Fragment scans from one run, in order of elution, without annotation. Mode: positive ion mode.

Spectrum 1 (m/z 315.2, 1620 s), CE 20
m/z (Th)	315.2
height	1.00

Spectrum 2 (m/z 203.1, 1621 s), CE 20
m/z (Th)	101.0	119.0
height	0.94	1.00

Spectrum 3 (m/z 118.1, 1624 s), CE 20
m/z (Th)	118.1
height	1.00

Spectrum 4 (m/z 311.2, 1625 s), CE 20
m/z (Th)	311.2
height	1.00

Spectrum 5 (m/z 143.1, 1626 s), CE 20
m/z (Th)	83.0
height	1.00

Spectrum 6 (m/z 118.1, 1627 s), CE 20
m/z (Th)	118.1
height	1.00

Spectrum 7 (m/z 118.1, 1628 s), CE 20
m/z (Th)	118.1
height	1.00

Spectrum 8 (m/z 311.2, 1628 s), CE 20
m/z (Th)	311.2
height	1.00

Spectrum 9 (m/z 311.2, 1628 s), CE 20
m/z (Th)	311.2
height	1.00

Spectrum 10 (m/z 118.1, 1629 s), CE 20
m/z (Th)	72.1	118.1
height	0.32	1.00

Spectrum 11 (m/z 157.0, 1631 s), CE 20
m/z (Th)	99.0
height	1.00

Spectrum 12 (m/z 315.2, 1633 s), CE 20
m/z (Th)	315.2
height	1.00

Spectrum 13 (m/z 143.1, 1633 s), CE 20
m/z (Th)	83.0
height	1.00

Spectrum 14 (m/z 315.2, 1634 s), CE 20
m/z (Th)	315.2
height	1.00

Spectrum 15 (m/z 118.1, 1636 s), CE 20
m/z (Th)	118.1
height	1.00

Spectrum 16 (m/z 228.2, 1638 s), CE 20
m/z (Th)	67.1	95.1
height	0.69	1.00

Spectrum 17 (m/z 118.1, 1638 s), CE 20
m/z (Th)	118.1
height	1.00

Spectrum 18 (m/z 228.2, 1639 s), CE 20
m/z (Th)	95.1	109.1
height	1.00	0.73

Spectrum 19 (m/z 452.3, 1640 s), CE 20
m/z (Th)	155.0	337.3	417.2
height	0.56	1.00	0.40

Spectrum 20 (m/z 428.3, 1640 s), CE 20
m/z (Th)	155.0	313.3	393.2
height	0.34	1.00	0.82

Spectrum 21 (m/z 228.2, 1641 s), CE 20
m/z (Th)	67.1	81.1	95.1	109.1
height	0.44	0.57	1.00	0.82

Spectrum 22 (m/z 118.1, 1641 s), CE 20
m/z (Th)	118.1
height	1.00

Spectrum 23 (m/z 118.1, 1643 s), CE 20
m/z (Th)	118.1
height	1.00

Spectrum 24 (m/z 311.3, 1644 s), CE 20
m/z (Th)	91.1	311.2
height	1.00	0.67

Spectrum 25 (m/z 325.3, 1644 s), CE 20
m/z (Th)	99.0
height	1.00

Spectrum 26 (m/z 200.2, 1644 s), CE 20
m/z (Th)	119.0
height	1.00

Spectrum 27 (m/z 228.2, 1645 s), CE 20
m/z (Th)	67.1	69.1	81.1	83.1	95.1	109.1	175.2
height	0.41	0.25	0.47	0.53	1.00	0.69	0.33

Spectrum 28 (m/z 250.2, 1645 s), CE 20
m/z (Th)	250.2
height	1.00

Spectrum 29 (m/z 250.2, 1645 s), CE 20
m/z (Th)	250.2
height	1.00

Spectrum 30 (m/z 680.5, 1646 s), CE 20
m/z (Th)	607.4	663.5	664.5
height	0.17	1.00	0.47

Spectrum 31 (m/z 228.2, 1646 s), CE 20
m/z (Th)	67.1	69.1	81.1	83.1	93.1	95.1	97.1	109.1	175.2	193.2	211.2
height	0.60	0.21	0.61	0.45	0.16	1.00	0.27	0.65	0.30	0.17	0.16

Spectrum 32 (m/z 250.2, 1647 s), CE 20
m/z (Th)	250.2
height	1.00

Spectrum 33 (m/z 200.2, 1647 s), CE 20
m/z (Th)	95.1	101.0
height	1.00	0.96

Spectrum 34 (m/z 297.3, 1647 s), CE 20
m/z (Th)	83.1
height	1.00

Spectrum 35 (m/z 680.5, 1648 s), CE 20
m/z (Th)	607.4	663.5	664.5	665.5
height	0.23	1.00	0.46	0.16

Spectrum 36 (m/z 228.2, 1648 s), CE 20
m/z (Th)	67.1	69.1	79.1	81.1	83.1	95.1	97.1	97.1	109.1	175.2	193.2
height	0.42	0.15	0.11	0.53	0.39	1.00	0.11	0.19	0.52	0.26	0.17

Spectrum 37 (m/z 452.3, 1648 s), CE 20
m/z (Th)	155.0	263.2	337.3	339.3	417.3	419.3
height	0.54	0.34	1.00	0.42	0.47	0.28

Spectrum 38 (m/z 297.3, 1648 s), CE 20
m/z (Th)	81.1
height	1.00

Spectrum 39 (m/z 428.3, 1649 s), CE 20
m/z (Th)	155.0	313.3	393.2	394.3
height	0.43	0.93	1.00	0.33

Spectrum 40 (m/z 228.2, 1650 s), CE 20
m/z (Th)	67.1	69.1	81.1	83.1	95.1	97.1	109.1	175.2
height	0.39	0.27	0.41	0.35	1.00	0.17	0.51	0.18

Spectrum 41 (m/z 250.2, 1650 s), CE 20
m/z (Th)	250.2
height	1.00

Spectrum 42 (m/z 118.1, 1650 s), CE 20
m/z (Th)	118.1
height	1.00

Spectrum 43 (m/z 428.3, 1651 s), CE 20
m/z (Th)	155.0	313.3	393.2
height	0.44	1.00	0.79

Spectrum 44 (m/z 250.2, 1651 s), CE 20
m/z (Th)	250.2
height	1.00

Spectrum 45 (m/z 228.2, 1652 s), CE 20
m/z (Th)	67.1	69.1	81.1	83.1	95.1	97.1	109.1	175.2
height	0.51	0.25	0.54	0.39	1.00	0.25	0.57	0.31

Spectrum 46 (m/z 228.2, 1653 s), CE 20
m/z (Th)	67.1	69.1	71.1	81.1	83.1	95.1	97.1	97.1	109.1	123.1	175.2	211.2
height	0.61	0.27	0.12	0.42	0.42	1.00	0.14	0.25	0.61	0.13	0.16	0.12

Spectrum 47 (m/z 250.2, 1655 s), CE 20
m/z (Th)	250.2
height	1.00

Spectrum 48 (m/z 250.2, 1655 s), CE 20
m/z (Th)	250.2
height	1.00

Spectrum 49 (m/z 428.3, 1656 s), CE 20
m/z (Th)	155.0	313.3	393.2
height	0.39	1.00	0.95

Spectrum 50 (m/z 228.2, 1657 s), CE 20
m/z (Th)	67.1	69.1	81.1	83.1	95.1	97.1	107.1	109.1	175.2	193.2
height	0.32	0.11	0.33	0.35	1.00	0.24	0.11	0.42	0.28	0.11

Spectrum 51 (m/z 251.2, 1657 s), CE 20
m/z (Th)	250.2
height	1.00

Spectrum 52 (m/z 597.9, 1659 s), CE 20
m/z (Th)	555.9
height	1.00

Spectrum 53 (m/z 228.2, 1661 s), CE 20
m/z (Th)	67.1	69.1	81.1	83.1	85.1	95.1	97.1	109.1	119.1	175.2	193.2
height	0.41	0.23	0.47	0.47	0.12	1.00	0.26	0.50	0.12	0.30	0.16

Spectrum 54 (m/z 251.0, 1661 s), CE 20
m/z (Th)	250.2
height	1.00

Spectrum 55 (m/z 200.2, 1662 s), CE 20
m/z (Th)	95.1
height	1.00

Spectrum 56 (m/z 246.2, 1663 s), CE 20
m/z (Th)	246.2
height	1.00

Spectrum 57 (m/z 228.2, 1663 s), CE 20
m/z (Th)	67.1	69.1	81.1	83.1	93.1	95.1	97.1	109.1	175.2	193.2
height	0.32	0.34	0.42	0.33	0.13	1.00	0.19	0.45	0.19	0.15

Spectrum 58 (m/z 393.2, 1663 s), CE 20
m/z (Th)	149.0
height	1.00

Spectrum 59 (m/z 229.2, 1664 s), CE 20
m/z (Th)	67.1	69.1	81.1	83.1	93.1	95.1	97.1	97.1	109.1	175.2	193.2	211.2
height	0.51	0.34	0.49	0.41	0.13	1.00	0.15	0.35	0.63	0.23	0.18	0.13

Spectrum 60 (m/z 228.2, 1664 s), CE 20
m/z (Th)	67.1	69.1	81.1	83.1	93.1	95.1	96.1	97.1	107.1	109.1	111.1	175.2	193.2
height	0.49	0.19	0.51	0.44	0.11	1.00	0.12	0.21	0.10	0.50	0.14	0.27	0.14

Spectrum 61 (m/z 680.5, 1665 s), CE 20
m/z (Th)	663.5	664.5
height	1.00	0.51

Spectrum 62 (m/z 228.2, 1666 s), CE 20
m/z (Th)	67.1	69.1	81.1	83.1	85.1	95.1	97.1	109.1	123.1	175.2	193.2
height	0.56	0.28	0.55	0.49	0.12	1.00	0.18	0.63	0.12	0.34	0.12

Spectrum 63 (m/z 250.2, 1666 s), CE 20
m/z (Th)	250.2
height	1.00

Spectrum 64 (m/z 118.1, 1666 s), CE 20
m/z (Th)	118.1
height	1.00

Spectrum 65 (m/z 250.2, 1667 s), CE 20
m/z (Th)	250.2
height	1.00

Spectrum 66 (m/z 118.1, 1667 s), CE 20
m/z (Th)	118.1
height	1.00

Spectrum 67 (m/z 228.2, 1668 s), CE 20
m/z (Th)	67.1	69.1	81.1	83.1	93.1	95.1	97.1	109.1	175.2	193.2
height	0.36	0.28	0.58	0.45	0.20	1.00	0.22	0.68	0.28	0.17

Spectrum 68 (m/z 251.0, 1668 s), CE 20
m/z (Th)	250.2
height	1.00

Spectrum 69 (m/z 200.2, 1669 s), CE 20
m/z (Th)	67.1	95.1
height	0.84	1.00

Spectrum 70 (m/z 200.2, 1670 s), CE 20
m/z (Th)	81.1	95.1
height	0.79	1.00

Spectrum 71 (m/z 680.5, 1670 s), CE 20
m/z (Th)	663.5	664.5
height	1.00	0.43

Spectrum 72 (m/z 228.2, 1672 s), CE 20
m/z (Th)	67.1	69.1	81.1	83.1	93.1	95.1	96.1	97.1	109.1	175.2	193.2
height	0.35	0.14	0.31	0.27	0.09	1.00	0.10	0.19	0.54	0.19	0.12

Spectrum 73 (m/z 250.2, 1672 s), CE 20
m/z (Th)	250.2
height	1.00

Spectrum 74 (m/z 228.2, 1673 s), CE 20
m/z (Th)	67.1	69.1	81.1	83.1	95.1	97.1	109.1	175.2	193.2
height	0.47	0.26	0.53	0.32	1.00	0.19	0.53	0.27	0.19

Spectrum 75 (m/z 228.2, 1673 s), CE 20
m/z (Th)	67.1	69.1	81.1	83.1	93.1	95.1	96.1	97.1	97.1	109.1	111.1	133.1	175.2	193.2
height	0.29	0.24	0.38	0.22	0.11	1.00	0.10	0.09	0.21	0.51	0.16	0.10	0.23	0.16

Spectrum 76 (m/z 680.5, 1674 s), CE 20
m/z (Th)	607.4	663.5	664.5
height	0.25	1.00	0.47

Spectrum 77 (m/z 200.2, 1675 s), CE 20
m/z (Th)	81.1	95.1
height	1.00	0.75

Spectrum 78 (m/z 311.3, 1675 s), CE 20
m/z (Th)	91.1
height	1.00

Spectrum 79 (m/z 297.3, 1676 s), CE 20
m/z (Th)	69.1
height	1.00

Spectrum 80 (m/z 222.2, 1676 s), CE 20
m/z (Th)	149.0
height	1.00

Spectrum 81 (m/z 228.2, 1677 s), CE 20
m/z (Th)	67.1	69.1	81.1	83.1	93.1	95.1	97.1	109.1	119.1	175.2	193.2
height	0.44	0.23	0.41	0.28	0.12	1.00	0.23	0.52	0.10	0.28	0.10

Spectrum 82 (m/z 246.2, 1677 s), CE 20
m/z (Th)	246.2
height	1.00

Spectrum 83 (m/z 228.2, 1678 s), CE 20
m/z (Th)	67.1	69.1	81.1	83.1	93.1	95.1	97.1	109.1	121.1	123.1	175.2	193.2	211.2
height	0.40	0.20	0.41	0.30	0.11	1.00	0.17	0.48	0.11	0.13	0.23	0.12	0.09

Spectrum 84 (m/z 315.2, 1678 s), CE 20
m/z (Th)	91.1	315.2
height	1.00	0.42

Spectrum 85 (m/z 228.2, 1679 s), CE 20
m/z (Th)	67.1	69.1	81.1	83.1	95.1	97.1	109.1	111.1	175.2	193.2
height	0.43	0.27	0.50	0.42	1.00	0.21	0.66	0.15	0.23	0.12

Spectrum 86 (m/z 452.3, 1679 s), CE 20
m/z (Th)	155.0	263.2	337.3	339.3	417.2	419.3
height	0.67	0.31	1.00	0.55	0.52	0.54

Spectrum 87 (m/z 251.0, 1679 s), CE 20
m/z (Th)	250.2
height	1.00

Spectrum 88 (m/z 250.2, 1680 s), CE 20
m/z (Th)	250.2
height	1.00

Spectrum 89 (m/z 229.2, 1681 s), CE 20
m/z (Th)	67.1	69.1	81.1	83.1	95.1	97.1	109.1	175.2	193.2
height	0.47	0.28	0.55	0.46	1.00	0.30	0.74	0.29	0.16

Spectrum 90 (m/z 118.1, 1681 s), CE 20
m/z (Th)	118.1
height	1.00

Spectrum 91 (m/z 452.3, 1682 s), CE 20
m/z (Th)	155.0	263.2	337.3	338.3	339.3	417.2	419.3
height	0.67	0.41	0.83	0.31	0.53	1.00	0.64

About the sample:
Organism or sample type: Homo sapiens
MS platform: Bruker Impact II QqTOF
Study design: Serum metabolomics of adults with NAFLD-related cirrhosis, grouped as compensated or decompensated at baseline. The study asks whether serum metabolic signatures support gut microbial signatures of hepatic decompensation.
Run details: method: HILIC; SeQuant ZIC-pHILIC Column; Bruker Impact II QqTOF; material: serum; clinical group: compensated NAFLD-related cirrhosis; chromatography: HILIC; SeQuant ZIC-pHILIC Column
Dataset: Cirrhosis-related metabolomics study
